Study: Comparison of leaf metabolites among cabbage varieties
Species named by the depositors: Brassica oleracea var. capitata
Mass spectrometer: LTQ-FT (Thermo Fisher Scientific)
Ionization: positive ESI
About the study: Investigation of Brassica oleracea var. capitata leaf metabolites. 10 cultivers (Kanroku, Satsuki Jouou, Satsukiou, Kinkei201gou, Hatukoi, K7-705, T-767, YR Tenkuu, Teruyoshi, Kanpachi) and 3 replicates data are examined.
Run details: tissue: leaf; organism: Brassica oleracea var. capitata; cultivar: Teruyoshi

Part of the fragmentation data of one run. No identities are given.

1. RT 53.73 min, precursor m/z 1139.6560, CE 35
Large, 20-100%: m/z 1081.577, 1121.629
Small, 0-20%: m/z 1010.695

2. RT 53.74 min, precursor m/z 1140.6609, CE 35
Large, 20-100%: m/z 1081.630, 1082.620, 1121.661, 1122.692
Small, 0-20%: m/z 1011.677, 1112.672

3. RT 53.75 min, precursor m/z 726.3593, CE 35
Large, 20-100%: m/z 609.151, 609.778, 612.973
Small, 0-20%: m/z 444.361, 535.539, 537.615, 614.364, 707.476, 708.515, 710.986

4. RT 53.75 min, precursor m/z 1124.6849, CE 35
Large, 20-100%: m/z 1065.704, 1066.654, 1106.686
Small, 0-20%: m/z 994.636, 995.734, 1037.690, 1038.669, 1096.664, 1105.722

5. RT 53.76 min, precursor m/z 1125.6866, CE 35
Large, 20-100%: m/z 1066.734, 1067.659, 1107.734
Small, 0-20%: m/z 995.665, 996.588, 1039.688, 1066.018, 1097.723, 1106.600

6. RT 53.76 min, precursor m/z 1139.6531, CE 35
Large, 20-100%: m/z 1081.583, 1121.589
Small, 0-20%: m/z 1010.616

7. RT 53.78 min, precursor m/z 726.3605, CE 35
Large, 20-100%: m/z 609.270
Small, 0-20%: m/z 485.482, 527.314, 553.286, 595.332, 596.606, 613.835, 661.623, 707.528, 708.403

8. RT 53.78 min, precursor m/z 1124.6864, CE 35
Large, 20-100%: m/z 1065.670, 1066.636, 1106.696
Small, 0-20%: m/z 994.676, 995.625, 1038.712, 1096.694, 1105.840

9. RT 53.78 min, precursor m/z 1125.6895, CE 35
Large, 20-100%: m/z 1066.738, 1067.675, 1107.695
Small, 0-20%: m/z 995.799, 996.748, 1039.752, 1066.038, 1097.698, 1106.686

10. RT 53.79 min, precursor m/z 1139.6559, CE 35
Large, 20-100%: m/z 1081.659, 1121.626
Small, 0-20%: m/z 1010.625, 1053.640, 1081.016, 1111.832

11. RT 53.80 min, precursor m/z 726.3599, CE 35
Large, 20-100%: m/z 609.308
Small, 0-20%: m/z 462.366, 465.694, 498.770, 597.528, 608.468, 613.444, 614.365, 680.779, 707.790

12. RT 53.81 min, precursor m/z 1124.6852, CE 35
Large, 20-100%: m/z 1065.680, 1066.638, 1106.643
Small, 0-20%: m/z 994.567, 995.520, 1038.667, 1096.587, 1105.683

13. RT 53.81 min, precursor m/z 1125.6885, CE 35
Large, 20-100%: m/z 1066.645, 1067.634, 1107.698
Small, 0-20%: m/z 995.583, 996.662, 1038.807, 1039.722, 1097.698, 1106.637

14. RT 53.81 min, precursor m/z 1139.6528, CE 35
Large, 20-100%: m/z 1081.563, 1121.592
Small, 0-20%: m/z 1010.485

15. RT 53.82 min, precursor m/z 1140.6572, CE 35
Large, 20-100%: m/z 1081.608, 1082.630, 1121.625, 1122.613
Small, 0-20%: m/z 1010.578, 1011.565, 1054.774, 1112.726

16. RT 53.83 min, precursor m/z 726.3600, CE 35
Large, 20-100%: m/z 608.601, 609.370, 613.599, 614.490, 686.746
Small, 0-20%: m/z 485.537, 597.529, 689.135, 694.188, 707.451

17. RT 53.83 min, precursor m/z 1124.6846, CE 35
Large, 20-100%: m/z 1065.622, 1066.649, 1105.668, 1106.664
Small, 0-20%: m/z 863.579, 994.570, 995.658, 1037.608, 1095.621

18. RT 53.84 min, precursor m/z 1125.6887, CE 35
Large, 20-100%: m/z 1066.727, 1067.671, 1106.644, 1107.703
Small, 0-20%: m/z 995.600, 996.710, 1039.583, 1066.111, 1096.691, 1097.781

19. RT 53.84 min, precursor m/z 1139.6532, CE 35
Large, 20-100%: m/z 1081.592, 1121.634
Small, 0-20%: m/z 1010.682

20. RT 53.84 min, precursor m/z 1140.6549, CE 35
Large, 20-100%: m/z 1081.615, 1082.673, 1121.660, 1122.664
Small, 0-20%: m/z 1010.532, 1011.590, 1053.690, 1111.569

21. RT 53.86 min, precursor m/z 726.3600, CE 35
Large, 20-100%: m/z 609.344
Small, 0-20%: m/z 349.329, 363.318, 464.703, 501.572, 608.193, 613.097, 614.015, 707.410, 710.232

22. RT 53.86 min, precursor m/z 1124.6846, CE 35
Large, 20-100%: m/z 1065.655, 1066.633, 1105.679
Small, 0-20%: m/z 994.645, 995.723, 1037.607, 1038.618, 1095.593, 1106.640

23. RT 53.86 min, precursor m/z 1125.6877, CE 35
Large, 20-100%: m/z 1066.617, 1067.616, 1106.677
Small, 0-20%: m/z 995.537, 996.587, 1039.540, 1096.628, 1107.672

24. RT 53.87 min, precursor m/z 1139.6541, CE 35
Large, 20-100%: m/z 1081.598, 1121.622
Small, 0-20%: m/z 1010.698

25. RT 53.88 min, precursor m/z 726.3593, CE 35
Large, 20-100%: m/z 563.240, 608.876, 609.523, 613.290, 703.056, 708.673
Small, 0-20%: m/z 429.976, 453.316, 628.326, 707.535

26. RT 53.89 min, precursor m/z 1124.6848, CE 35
Large, 20-100%: m/z 1065.624, 1066.617, 1105.664, 1106.620
Small, 0-20%: m/z 994.610, 995.653, 1037.714, 1038.684, 1095.625, 1096.738

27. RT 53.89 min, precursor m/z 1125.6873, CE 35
Large, 20-100%: m/z 1066.602, 1067.637, 1106.675
Small, 0-20%: m/z 995.617, 996.627, 1038.636, 1096.669, 1107.649

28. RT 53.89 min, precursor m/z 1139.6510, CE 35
Large, 20-100%: m/z 1081.616, 1121.585
Small, 0-20%: m/z 1010.574, 1080.957, 1111.681

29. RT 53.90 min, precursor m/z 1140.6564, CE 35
Large, 20-100%: m/z 1081.670, 1082.648, 1121.612, 1122.621
Small, 0-20%: m/z 1010.579, 1011.638, 1054.744

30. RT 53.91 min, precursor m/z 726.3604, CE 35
Large, 20-100%: m/z 609.365, 613.552
Small, 0-20%: m/z 469.713, 579.187, 595.982, 608.250, 614.503, 628.489, 629.433, 692.282

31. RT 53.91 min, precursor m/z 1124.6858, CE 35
Large, 20-100%: m/z 1065.631, 1066.637, 1106.659
Small, 0-20%: m/z 994.589, 995.607, 1038.754, 1096.767, 1105.640

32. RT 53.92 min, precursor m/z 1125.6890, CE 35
Large, 20-100%: m/z 1066.543, 1067.649, 1106.647
Small, 0-20%: m/z 995.586, 996.620, 1038.620, 1096.645, 1107.628

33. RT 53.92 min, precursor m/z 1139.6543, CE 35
Large, 20-100%: m/z 1081.613, 1121.593
Small, 0-20%: m/z 1010.592, 1053.695, 1080.969, 1111.535

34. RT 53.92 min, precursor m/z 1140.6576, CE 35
Large, 20-100%: m/z 1081.631, 1082.600, 1121.613, 1122.678
Small, 0-20%: m/z 1010.509, 1011.580

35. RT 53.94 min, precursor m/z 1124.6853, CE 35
Large, 20-100%: m/z 1065.656, 1066.666, 1106.697
Small, 0-20%: m/z 994.609, 995.708, 1038.665, 1095.628, 1096.721, 1105.666

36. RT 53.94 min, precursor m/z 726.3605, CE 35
Large, 20-100%: m/z 608.346, 609.481, 613.464, 709.278
Small, 0-20%: m/z 366.351, 414.409, 556.484, 627.685, 689.694, 707.697

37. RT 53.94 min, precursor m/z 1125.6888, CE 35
Large, 20-100%: m/z 1066.717, 1067.638, 1106.701
Small, 0-20%: m/z 995.633, 996.608, 1038.769, 1066.058, 1096.761, 1107.679

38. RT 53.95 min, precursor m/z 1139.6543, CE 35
Large, 20-100%: m/z 1081.590, 1121.631
Small, 0-20%: m/z 1010.609, 1111.701

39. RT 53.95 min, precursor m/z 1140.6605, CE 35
Large, 20-100%: m/z 1081.639, 1082.619, 1121.647, 1122.619
Small, 0-20%: m/z 1010.603, 1111.687

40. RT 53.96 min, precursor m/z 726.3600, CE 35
Large, 20-100%: m/z 609.299, 613.426
Small, 0-20%: m/z 413.318, 485.364, 489.160, 531.333, 535.651, 638.970, 707.599, 708.630

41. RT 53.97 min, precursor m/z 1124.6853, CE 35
Large, 20-100%: m/z 1065.656, 1066.647, 1106.654
Small, 0-20%: m/z 994.592, 995.621, 1038.714, 1096.592, 1105.672

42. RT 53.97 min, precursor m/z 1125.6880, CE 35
Large, 20-100%: m/z 1066.718, 1067.636, 1106.638, 1107.708
Small, 0-20%: m/z 995.690, 996.681, 1038.653, 1066.041, 1096.682, 1097.730

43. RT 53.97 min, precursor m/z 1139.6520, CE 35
Large, 20-100%: m/z 1081.581, 1121.634
Small, 0-20%: m/z 1010.557

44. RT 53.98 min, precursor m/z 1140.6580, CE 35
Large, 20-100%: m/z 1081.668, 1082.640, 1121.648, 1122.635
Small, 0-20%: m/z 1010.577, 1011.616, 1054.541

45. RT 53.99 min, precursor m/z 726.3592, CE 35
Large, 20-100%: m/z 609.137, 613.282
Small, 0-20%: m/z 371.283, 540.333, 552.402, 579.894, 607.919, 611.461, 699.265, 707.366

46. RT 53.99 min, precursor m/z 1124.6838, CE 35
Large, 20-100%: m/z 1065.688, 1066.677, 1105.758
Small, 0-20%: m/z 994.625, 995.673, 1038.665, 1095.654, 1096.679, 1106.692

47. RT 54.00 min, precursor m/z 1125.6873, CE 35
Large, 20-100%: m/z 1066.653, 1067.597, 1106.587, 1107.729
Small, 0-20%: m/z 995.643, 996.622, 1039.640, 1065.992, 1096.649, 1097.669

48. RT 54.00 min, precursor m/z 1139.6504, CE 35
Large, 20-100%: m/z 1081.599, 1121.612
Small, 0-20%: m/z 1010.640

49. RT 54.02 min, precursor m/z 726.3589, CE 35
Large, 20-100%: m/z 609.329, 707.843
Small, 0-20%: m/z 314.783, 473.128, 554.914, 596.929, 608.183, 613.439, 614.221, 708.731

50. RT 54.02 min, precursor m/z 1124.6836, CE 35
Large, 20-100%: m/z 1065.634, 1066.617, 1105.670, 1106.643
Small, 0-20%: m/z 994.716, 995.623, 1037.795, 1038.679, 1095.593, 1096.641

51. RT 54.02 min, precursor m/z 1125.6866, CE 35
Large, 20-100%: m/z 1066.600, 1067.640, 1106.656, 1107.641
Small, 0-20%: m/z 995.695, 996.629, 1038.717, 1039.574, 1096.676

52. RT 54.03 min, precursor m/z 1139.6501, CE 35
Large, 20-100%: m/z 1081.646, 1121.660
Small, 0-20%: m/z 1010.500, 1053.600, 1081.021, 1111.759, 1121.046

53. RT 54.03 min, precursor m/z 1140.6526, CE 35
Large, 20-100%: m/z 1081.630, 1082.616, 1121.663, 1122.649
Small, 0-20%: m/z 1011.604

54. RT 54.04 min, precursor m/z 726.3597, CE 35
Large, 20-100%: m/z 609.281, 613.418, 707.636
Small, 0-20%: m/z 457.247, 503.388, 516.478, 579.387, 614.278, 676.515, 708.381

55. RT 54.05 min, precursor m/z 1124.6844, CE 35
Large, 20-100%: m/z 1065.692, 1066.653, 1106.640
Small, 0-20%: m/z 994.589, 995.594, 1038.710, 1096.756, 1105.647

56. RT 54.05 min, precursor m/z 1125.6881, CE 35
Large, 20-100%: m/z 1066.720, 1067.635, 1106.635
Small, 0-20%: m/z 995.656, 996.579, 1038.703, 1066.070, 1096.708, 1107.681

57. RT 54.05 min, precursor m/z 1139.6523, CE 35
Large, 20-100%: m/z 1081.628, 1121.634
Small, 0-20%: m/z 1010.529, 1053.576

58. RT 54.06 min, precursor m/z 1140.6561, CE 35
Large, 20-100%: m/z 1081.655, 1082.613, 1121.664, 1122.664
Small, 0-20%: m/z 1010.563, 1011.627, 1054.599

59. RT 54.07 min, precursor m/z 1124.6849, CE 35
Large, 20-100%: m/z 1065.623, 1066.642, 1106.655
Small, 0-20%: m/z 994.559, 995.666, 1038.703, 1105.665

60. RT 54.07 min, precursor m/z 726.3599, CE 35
Large, 20-100%: m/z 609.261, 613.082
Small, 0-20%: m/z 396.172, 461.495, 470.415, 590.525, 601.216, 632.716, 697.445, 708.345
